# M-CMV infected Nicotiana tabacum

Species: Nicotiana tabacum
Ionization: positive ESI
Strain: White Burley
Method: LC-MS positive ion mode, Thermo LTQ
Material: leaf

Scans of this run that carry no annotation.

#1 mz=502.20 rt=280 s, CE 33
strong (>30%): 269.37 287.40 449.36
medium (5-30%): 173.03 191.10 199.21 203.21 213.24 227.14 229.35 259.29 286.74 305.18 431.21 484.15
weak (<5%): 163.14 171.07 185.25 221.14 231.25 243.29 395.41 413.38 483.54

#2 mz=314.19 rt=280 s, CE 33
strong (>30%): 134.02 135.06 192.08 193.15
weak (<5%): 133.04

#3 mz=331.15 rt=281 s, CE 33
strong (>30%): 257.19 295.32 313.24 314.21
medium (5-30%): 277.31 285.20 287.29 294.32 298.17 299.31 303.29 312.25 316.34
weak (<5%): 121.94 193.99 202.08 252.99 255.10 258.31 259.44 270.32 280.30 284.39 288.23 315.65

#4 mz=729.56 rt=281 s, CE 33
strong (>30%): 697.46 698.52
medium (5-30%): 469.29
weak (<5%): 470.39 501.45

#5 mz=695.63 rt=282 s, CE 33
strong (>30%): 467.36 469.39
medium (5-30%): 468.54 470.44
weak (<5%): 533.42

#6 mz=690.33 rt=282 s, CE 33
strong (>30%): 475.38 493.36 637.56
medium (5-30%): 267.28 283.36 655.15
weak (<5%): 509.61 657.48

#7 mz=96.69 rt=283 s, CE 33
strong (>30%): 95.89 96.82

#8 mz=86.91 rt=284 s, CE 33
strong (>30%): 86.90
weak (<5%): 69.00

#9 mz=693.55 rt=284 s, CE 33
strong (>30%): 467.41
medium (5-30%): 468.40

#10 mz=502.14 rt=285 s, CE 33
strong (>30%): 269.32 287.22
medium (5-30%): 221.22 229.37 259.18 305.20 420.66 449.39 483.41 484.31 485.37
weak (<5%): 163.16 187.28 191.22 213.21 243.21 431.23 458.43 466.92 471.43 482.79 486.40

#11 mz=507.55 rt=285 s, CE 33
strong (>30%): 327.34 329.37
medium (5-30%): 203.09 309.31 328.37 460.44 461.48 489.44
weak (<5%): 330.47 490.51

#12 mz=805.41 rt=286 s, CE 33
strong (>30%): 611.44 643.46 773.48
medium (5-30%): 642.86 772.58
weak (<5%): 490.41 771.43
